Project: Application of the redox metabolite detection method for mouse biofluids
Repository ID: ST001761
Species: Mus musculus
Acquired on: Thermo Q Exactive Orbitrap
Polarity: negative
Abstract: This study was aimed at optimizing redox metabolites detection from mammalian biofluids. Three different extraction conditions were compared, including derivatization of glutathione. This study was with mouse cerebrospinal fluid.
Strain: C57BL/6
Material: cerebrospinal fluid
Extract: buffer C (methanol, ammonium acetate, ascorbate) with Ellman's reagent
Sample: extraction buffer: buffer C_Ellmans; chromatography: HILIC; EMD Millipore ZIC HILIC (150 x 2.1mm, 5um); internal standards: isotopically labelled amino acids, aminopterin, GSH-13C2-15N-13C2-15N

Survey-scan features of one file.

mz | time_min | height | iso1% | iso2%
115.076 | 9.33 | 4.6e5 | - | -
146.065 | 9.33 | 2.4e5 | - | -
256.236 | 9.33 | 1.9e5 | - | -
249.149 | 9.33 | 1.3e5 | - | -
239.059 | 9.33 | 1.2e5 | - | -
235.170 | 9.33 | 1.2e5 | - | -
570.046 | 9.33 | 1.2e5 | - | -
433.006 | 9.33 | 9.9e4 | - | -
566.040 | 9.33 | 8.0e4 | - | -
354.064 | 9.33 | 6.9e4 | - | -
389.003 | 9.33 | 6.8e4 | - | -
551.057 | 9.33 | 6.4e4 | - | -
230.980 | 9.35 | 1.1e5 | - | -
189.004 | 9.35 | 1.0e5 | - | -
390.049 | 9.35 | 7.6e4 | - | -
112.988 | 9.38 | 3.0e5 | - | -
223.028 | 9.38 | 9.1e4 | - | -
595.014 | 9.38 | 6.8e4 | - | -
265.083 | 9.38 | 6.7e4 | - | -
251.052 | 9.38 | 6.6e4 | - | -
533.059 | 9.39 | 9.8e4 | - | -
138.986 | 9.40 | 9.9e5 | - | -
260.993 | 9.40 | 8.7e5 | 11 | -
229.986 | 9.40 | 6.8e5 | - | -
276.987 | 9.40 | 4.5e5 | - | -
110.991 | 9.40 | 3.7e5 | - | -
321.985 | 9.40 | 3.2e5 | - | -
350.975 | 9.40 | 3.2e5 | - | -
201.021 | 9.40 | 3.1e5 | - | -
279.939 | 9.40 | 2.6e5 | - | -
539.024 | 9.40 | 2.6e5 | - | -
391.033 | 9.40 | 2.5e5 | - | -
441.180 | 9.40 | 2.4e5 | 12 | -
362.993 | 9.40 | 2.3e5 | - | -
265.148 | 9.40 | 2.3e5 | - | -
332.063 | 9.40 | 2.3e5 | - | -
416.947 | 9.40 | 2.2e5 | - | -
592.980 | 9.40 | 2.2e5 | - | -
175.003 | 9.40 | 1.9e5 | - | -
410.960 | 9.40 | 1.8e5 | - | -
88.004 | 9.40 | 1.7e5 | - | -
365.975 | 9.40 | 1.5e5 | - | -
116.983 | 9.40 | 1.5e5 | - | -
587.049 | 9.40 | 1.5e5 | - | -
303.975 | 9.40 | 1.4e5 | - | -
196.985 | 9.40 | 1.4e5 | - | -
277.995 | 9.40 | 1.4e5 | - | -
390.037 | 9.40 | 1.3e5 | - | -
365.993 | 9.40 | 1.2e5 | - | -
72.993 | 9.40 | 1.2e5 | - | -
275.013 | 9.40 | 1.2e5 | - | -
207.014 | 9.40 | 1.2e5 | - | -
398.956 | 9.40 | 1.1e5 | - | -
115.040 | 9.40 | 1.0e5 | - | -
261.980 | 9.40 | 9.9e4 | - | -
279.233 | 9.40 | 9.6e4 | - | -
228.996 | 9.40 | 8.8e4 | - | -
469.211 | 9.40 | 8.3e4 | - | -
228.205 | 9.40 | 8.2e4 | - | -
551.069 | 9.40 | 8.2e4 | - | -
278.002 | 9.40 | 7.8e4 | - | -
586.993 | 9.40 | 7.7e4 | - | -
374.054 | 9.40 | 7.7e4 | - | -
269.249 | 9.40 | 7.7e4 | - | -
502.220 | 9.40 | 7.4e4 | - | -
409.043 | 9.40 | 7.0e4 | - | -
364.991 | 9.42 | 1.3e5 | - | -
119.035 | 9.42 | 3.9e5 | - | -
337.998 | 9.42 | 3.7e5 | - | -
278.999 | 9.42 | 3.4e5 | - | -
278.947 | 9.42 | 2.0e5 | - | -
369.057 | 9.42 | 1.5e5 | - | -
305.052 | 9.42 | 9.7e4 | - | -
204.015 | 9.42 | 9.1e4 | - | -
353.009 | 9.42 | 6.0e4 | - | -
327.034 | 9.45 | 1.8e5 | - | -
84.009 | 9.45 | 8.9e4 | - | -
341.109 | 9.45 | 8.8e4 | 21 | -
158.127 | 9.45 | 8.2e4 | - | -
128.997 | 9.45 | 7.6e4 | - | -
389.034 | 9.47 | 2.4e5 | - | -
349.041 | 9.47 | 1.6e5 | - | -
395.021 | 9.47 | 1.3e5 | 16 | -
407.044 | 9.47 | 8.6e4 | - | -
144.111 | 9.47 | 7.9e4 | - | -
103.004 | 9.47 | 6.4e4 | - | -
112.988 | 9.50 | 2.2e5 | - | -
175.087 | 9.50 | 8.9e4 | - | -
161.046 | 9.50 | 7.0e4 | - | -
321.046 | 9.50 | 6.3e4 | - | -
127.004 | 9.52 | 3.2e5 | - | -
332.063 | 9.52 | 1.6e5 | - | -
175.036 | 9.52 | 1.4e5 | - | -
96.977 | 9.52 | 1.4e5 | - | -
200.986 | 9.52 | 8.7e4 | - | -
392.052 | 9.52 | 8.6e4 | - | -
339.001 | 9.52 | 6.1e4 | - | -
260.993 | 9.54 | 8.6e5 | 14 | -
276.987 | 9.54 | 4.8e5 | - | -
321.985 | 9.54 | 4.5e5 | - | -
350.976 | 9.54 | 3.7e5 | - | -
416.948 | 9.54 | 2.2e5 | - | -
275.013 | 9.54 | 1.8e5 | - | -
275.979 | 9.54 | 1.7e5 | - | -
364.991 | 9.54 | 1.7e5 | - | -
362.993 | 9.54 | 1.7e5 | - | -
398.956 | 9.54 | 1.5e5 | - | -
303.974 | 9.54 | 1.4e5 | - | -
410.960 | 9.54 | 1.2e5 | - | -
273.976 | 9.54 | 1.2e5 | - | -
261.980 | 9.54 | 1.1e5 | - | -
365.975 | 9.54 | 1.0e5 | - | -
539.025 | 9.54 | 8.8e4 | - | -
586.994 | 9.54 | 8.6e4 | - | -
365.993 | 9.54 | 8.6e4 | - | -
409.043 | 9.54 | 8.4e4 | - | -
135.971 | 9.55 | 9.6e5 | - | -
138.986 | 9.55 | 8.7e5 | - | -
229.986 | 9.55 | 6.4e5 | - | -
110.991 | 9.55 | 2.6e5 | - | -
106.996 | 9.55 | 2.2e5 | - | -
592.981 | 9.55 | 2.2e5 | - | -
98.743 | 9.55 | 1.6e5 | - | -
123.902 | 9.55 | 1.5e5 | - | -
297.883 | 9.55 | 1.3e5 | - | -
381.970 | 9.55 | 9.4e4 | - | -
168.013 | 9.55 | 8.9e4 | - | -
614.963 | 9.55 | 7.6e4 | - | -
186.953 | 9.55 | 6.4e4 | - | -
212.002 | 9.55 | 6.0e4 | - | -
352.014 | 9.55 | 5.9e4 | - | -
145.014 | 9.57 | 7.9e5 | - | -
286.919 | 9.57 | 2.3e5 | - | -
213.982 | 9.57 | 1.5e5 | - | -
460.901 | 9.57 | 1.5e5 | 27 | -
133.087 | 9.57 | 7.8e4 | - | -
226.018 | 9.57 | 6.5e4 | - | -
112.988 | 9.60 | 1.7e5 | - | -
458.903 | 9.62 | 2.9e5 | - | -
288.917 | 9.62 | 1.0e5 | - | -
130.051 | 9.62 | 7.7e4 | - | -
225.099 | 9.62 | 7.3e4 | - | -
399.980 | 9.62 | 6.2e4 | - | -
172.958 | 9.65 | 1.3e5 | - | -
143.071 | 9.65 | 8.1e4 | - | -
359.043 | 9.67 | 8.0e5 | - | -
570.998 | 9.67 | 7.1e5 | 26 | 9
260.993 | 9.67 | 3.5e5 | 19 | -
229.987 | 9.67 | 2.8e5 | - | -
276.987 | 9.67 | 2.4e5 | - | -
350.976 | 9.67 | 2.2e5 | - | -
416.947 | 9.67 | 1.9e5 | - | -
321.985 | 9.67 | 1.7e5 | - | -
362.993 | 9.67 | 1.5e5 | - | -
332.063 | 9.67 | 1.1e5 | - | -
277.995 | 9.67 | 9.3e4 | - | -
592.980 | 9.67 | 8.5e4 | - | -
398.956 | 9.67 | 8.1e4 | - | -
249.150 | 9.67 | 8.0e4 | - | -
275.013 | 9.67 | 7.7e4 | - | -
122.025 | 9.67 | 6.7e4 | - | -
175.038 | 9.67 | 6.6e4 | - | -
302.052 | 9.67 | 6.5e4 | - | -
136.040 | 9.67 | 6.3e4 | - | -
586.993 | 9.67 | 6.0e4 | - | -
207.015 | 9.67 | 5.8e4 | - | -
89.024 | 9.70 | 4.8e5 | - | -
152.060 | 9.70 | 2.6e5 | - | -
96.977 | 9.70 | 1.2e5 | - | -
104.035 | 9.70 | 1.1e5 | - | -
100.040 | 9.70 | 7.1e4 | - | -
91.022 | 9.72 | 9.5e5 | - | -
146.046 | 9.72 | 1.7e5 | - | -
380.048 | 9.72 | 6.1e4 | - | -
359.043 | 9.75 | 9.0e5 | 11 | -
135.971 | 9.75 | 8.8e5 | - | -
375.038 | 9.75 | 8.6e5 | 17 | -
101.024 | 9.75 | 7.3e5 | - | -
351.057 | 9.75 | 5.4e5 | 14 | -
138.986 | 9.75 | 4.3e5 | - | -
373.039 | 9.75 | 2.8e5 | - | -
374.042 | 9.75 | 2.2e5 | - | -
127.999 | 9.75 | 2.1e5 | - | -
358.047 | 9.75 | 2.1e5 | - | -
393.049 | 9.75 | 1.9e5 | - | -
332.063 | 9.75 | 1.4e5 | - | -
275.013 | 9.75 | 1.3e5 | - | -
98.743 | 9.75 | 1.1e5 | - | -
592.980 | 9.75 | 9.7e4 | - | -
84.009 | 9.75 | 8.5e4 | - | -
398.956 | 9.75 | 8.5e4 | - | -
365.993 | 9.75 | 8.4e4 | - | -
277.995 | 9.75 | 8.1e4 | - | -
365.975 | 9.75 | 6.1e4 | - | -
369.004 | 9.75 | 5.9e4 | - | -
570.998 | 9.77 | 7.3e5 | 20 | 10
260.993 | 9.77 | 3.5e5 | 15 | 8
276.987 | 9.77 | 2.5e5 | - | -
229.986 | 9.77 | 2.3e5 | - | -
416.947 | 9.77 | 1.8e5 | 29 | -
350.976 | 9.77 | 1.7e5 | - | -
321.985 | 9.77 | 1.6e5 | - | -
364.991 | 9.77 | 1.4e5 | - | -
362.994 | 9.77 | 1.2e5 | - | -
586.994 | 9.77 | 9.1e4 | 35 | -
410.960 | 9.77 | 6.5e4 | - | -
790.942 | 9.77 | 1.0e6 | 38 | -
381.981 | 9.77 | 3.4e5 | - | -
295.885 | 9.77 | 1.7e5 | - | -
197.996 | 9.77 | 6.4e4 | - | -
506.059 | 9.82 | 6.3e4 | - | -
396.971 | 9.82 | 1.1e5 | - | -
163.062 | 9.82 | 5.9e4 | - | -
177.092 | 9.85 | 2.1e5 | - | -
137.041 | 9.85 | 2.0e5 | - | -
132.030 | 9.85 | 1.1e5 | - | -
185.155 | 9.85 | 6.3e4 | - | -
570.998 | 9.87 | 1.1e6 | 31 | 8
101.024 | 9.87 | 6.7e5 | - | -
359.043 | 9.87 | 5.4e5 | - | -
351.058 | 9.87 | 3.1e5 | - | -
362.994 | 9.87 | 3.1e5 | - | -
374.042 | 9.87 | 2.7e5 | - | -
101.061 | 9.87 | 1.9e5 | - | -
373.039 | 9.87 | 1.6e5 | - | -
201.021 | 9.87 | 1.4e5 | - | -
358.048 | 9.87 | 1.2e5 | - | -
332.063 | 9.87 | 1.1e5 | - | -
392.053 | 9.87 | 1.1e5 | - | -
144.111 | 9.87 | 7.7e4 | - | -
131.083 | 9.87 | 7.1e4 | - | -
297.154 | 9.87 | 6.7e4 | - | -
302.052 | 9.87 | 6.4e4 | - | -
290.991 | 9.87 | 6.3e4 | - | -
174.089 | 9.87 | 6.2e4 | - | -
88.040 | 9.87 | 6.1e4 | - | -
441.181 | 9.87 | 6.1e4 | - | -
275.013 | 9.89 | 3.1e5 | - | -
410.960 | 9.89 | 1.4e5 | - | -
381.970 | 9.89 | 1.0e5 | - | -
592.980 | 9.89 | 8.6e4 | - | -
350.976 | 9.90 | 1.0e6 | - | -
110.991 | 9.90 | 9.0e5 | - | -
277.995 | 9.90 | 6.7e5 | 30 | -
364.991 | 9.90 | 5.7e5 | - | -
122.991 | 9.90 | 4.7e5 | - | -
275.979 | 9.90 | 4.0e5 | - | -
393.049 | 9.90 | 3.8e5 | 20 | -
303.974 | 9.90 | 3.6e5 | - | -
261.980 | 9.90 | 3.5e5 | - | -
398.956 | 9.90 | 3.4e5 | - | -
273.976 | 9.90 | 3.2e5 | - | -
106.996 | 9.90 | 3.0e5 | - | -
416.947 | 9.90 | 2.9e5 | - | -
586.993 | 9.90 | 2.6e5 | - | -
365.993 | 9.90 | 2.5e5 | - | -
365.975 | 9.90 | 1.5e5 | - | -
107.991 | 9.90 | 1.2e5 | - | -
184.961 | 9.90 | 9.9e4 | - | -
124.994 | 9.90 | 9.5e4 | - | -
197.977 | 9.90 | 7.5e4 | - | -
274.057 | 9.90 | 6.1e4 | - | -
381.050 | 9.90 | 5.9e4 | - | -
91.022 | 9.92 | 8.7e5 | - | -
427.958 | 9.92 | 2.4e5 | - | -
171.007 | 9.95 | 1.6e5 | - | -
135.971 | 9.97 | 7.6e5 | - | -
85.029 | 9.97 | 7.3e5 | - | -
135.030 | 9.97 | 6.1e5 | - | -
579.963 | 9.97 | 4.6e5 | - | -
130.023 | 9.97 | 3.7e5 | - | -
335.976 | 9.97 | 3.3e5 | - | -
218.031 | 9.97 | 2.9e5 | - | -
183.971 | 9.97 | 1.3e5 | - | -
295.885 | 9.97 | 1.3e5 | - | -
275.013 | 9.97 | 1.2e5 | - | -
98.025 | 9.97 | 8.1e4 | - | -
288.975 | 9.97 | 7.5e4 | - | -
317.049 | 9.97 | 6.5e4 | - | -
375.038 | 9.99 | 8.1e5 | 13 | 5
260.993 | 9.99 | 5.4e5 | 16 | 9
570.998 | 9.99 | 4.3e5 | 26 | -
229.987 | 9.99 | 4.0e5 | - | -
586.993 | 9.99 | 3.7e5 | 20 | 9
393.049 | 9.99 | 3.6e5 | 16 | -
276.987 | 9.99 | 2.8e5 | - | -
321.985 | 9.99 | 2.6e5 | - | -
379.966 | 9.99 | 2.6e5 | 13 | 23
350.976 | 9.99 | 2.3e5 | - | -
374.042 | 9.99 | 2.2e5 | - | -
416.948 | 9.99 | 1.7e5 | - | -
277.996 | 9.99 | 1.5e5 | - | -
364.991 | 9.99 | 1.2e5 | - | -
359.043 | 9.99 | 1.1e5 | - | -
392.052 | 9.99 | 9.9e4 | - | -
362.994 | 9.99 | 9.5e4 | - | -
275.979 | 9.99 | 9.5e4 | - | -
365.993 | 9.99 | 9.4e4 | - | -
398.956 | 9.99 | 9.4e4 | - | -
641.946 | 9.99 | 9.2e4 | - | -
410.960 | 9.99 | 9.1e4 | - | -
303.974 | 9.99 | 8.8e4 | - | -
261.980 | 9.99 | 8.6e4 | - | -
332.062 | 9.99 | 7.6e4 | - | -
351.057 | 9.99 | 6.4e4 | - | -
365.975 | 9.99 | 5.9e4 | - | -
220.179 | 10.00 | 3.1e5 | - | -
127.999 | 10.00 | 2.0e5 | - | -
227.961 | 10.00 | 1.9e5 | - | -
129.092 | 10.00 | 1.9e5 | - | -
707.958 | 10.00 | 1.7e5 | - | -
304.989 | 10.00 | 1.4e5 | - | -
129.056 | 10.00 | 1.2e5 | - | -
239.115 | 10.00 | 9.8e4 | - | -
366.990 | 10.00 | 9.2e4 | - | -
289.983 | 10.00 | 9.0e4 | - | -
390.983 | 10.00 | 8.2e4 | - | -
443.979 | 10.00 | 8.0e4 | - | -
266.981 | 10.02 | 9.2e4 | - | -
504.009 | 10.04 | 4.3e5 | 20 | -
343.029 | 10.04 | 3.3e5 | - | -
580.956 | 10.04 | 2.6e5 | 26 | -
281.028 | 10.04 | 2.4e5 | 13 | -
428.950 | 10.04 | 1.2e5 | 42 | -
171.103 | 10.04 | 1.1e5 | - | -
365.011 | 10.04 | 7.9e4 | - | -
301.018 | 10.04 | 7.7e4 | - | -
91.022 | 10.07 | 9.4e5 | - | -
251.017 | 10.07 | 1.6e5 | - | -
311.982 | 10.07 | 1.3e5 | - | -
74.991 | 10.07 | 9.3e4 | - | -
205.160 | 10.07 | 8.8e4 | - | -
343.016 | 10.07 | 8.3e4 | 24 | -
426.006 | 10.07 | 6.3e4 | - | -
368.009 | 10.11 | 8.0e5 | 16 | 2
375.038 | 10.11 | 7.8e5 | 13 | -
260.993 | 10.11 | 6.9e5 | 14 | -
89.024 | 10.11 | 6.1e5 | - | -
71.014 | 10.11 | 4.9e5 | - | -
586.993 | 10.11 | 4.7e5 | 35 | 14
426.058 | 10.11 | 4.6e5 | - | -
276.987 | 10.11 | 3.9e5 | - | -
229.986 | 10.11 | 3.9e5 | - | -
393.049 | 10.11 | 3.3e5 | 16 | -
321.985 | 10.11 | 2.9e5 | - | -
570.998 | 10.11 | 2.8e5 | - | -
374.042 | 10.11 | 2.7e5 | - | -
350.976 | 10.11 | 2.6e5 | - | -
641.946 | 10.11 | 2.4e5 | - | -
277.996 | 10.11 | 1.7e5 | - | -
217.016 | 10.11 | 1.5e5 | - | -
294.994 | 10.11 | 1.4e5 | - | -
364.991 | 10.11 | 1.4e5 | - | -
398.957 | 10.11 | 1.3e5 | - | -
416.947 | 10.11 | 1.1e5 | - | -
365.975 | 10.11 | 1.1e5 | - | -
605.003 | 10.11 | 9.9e4 | - | -
410.960 | 10.11 | 8.8e4 | - | -
275.013 | 10.11 | 8.6e4 | - | -
243.481 | 10.11 | 8.3e4 | 29 | -
102.028 | 10.11 | 8.3e4 | - | -
129.024 | 10.11 | 8.2e4 | - | -
392.052 | 10.11 | 8.2e4 | - | -
154.981 | 10.11 | 8.1e4 | - | -
163.062 | 10.11 | 7.5e4 | - | -
137.036 | 10.11 | 7.5e4 | - | -
365.993 | 10.11 | 7.4e4 | - | -
278.998 | 10.11 | 6.5e4 | - | -
608.974 | 10.11 | 6.4e4 | - | -
390.037 | 10.13 | 7.7e5 | - | -
393.038 | 10.13 | 1.0e5 | - | -
277.018 | 10.13 | 9.2e4 | - | -
85.030 | 10.14 | 1.1e6 | - | -
117.019 | 10.14 | 6.4e5 | - | -
83.014 | 10.14 | 6.1e5 | - | -
441.050 | 10.14 | 3.0e5 | 13 | -
130.999 | 10.14 | 2.6e5 | - | -
502.980 | 10.14 | 2.4e5 | 19 | -
164.057 | 10.14 | 1.7e5 | - | -
520.991 | 10.14 | 1.4e5 | - | -
142.999 | 10.14 | 1.2e5 | - | -
274.104 | 10.14 | 1.1e5 | - | -
299.038 | 10.14 | 1.0e5 | 15 | -
487.021 | 10.14 | 7.7e4 | - | -
363.038 | 10.14 | 7.5e4 | - | -
145.051 | 10.14 | 7.0e4 | - | -
381.049 | 10.14 | 6.8e4 | - | -
419.068 | 10.16 | 9.9e5 | 14 | 4
191.011 | 10.18 | 1.3e5 | - | -
147.036 | 10.18 | 1.2e5 | - | -
143.072 | 10.18 | 7.5e4 | - | -
337.042 | 10.18 | 6.5e4 | - | -
260.993 | 10.22 | 7.9e5 | 16 | -
410.047 | 10.22 | 7.7e5 | 21 | 3
586.993 | 10.22 | 6.4e5 | 23 | -
229.986 | 10.22 | 5.4e5 | - | -
423.040 | 10.22 | 5.4e5 | 21 | 33
321.985 | 10.22 | 4.7e5 | 13 | -
426.938 | 10.22 | 4.6e5 | 16 | -
276.987 | 10.22 | 4.5e5 | - | -
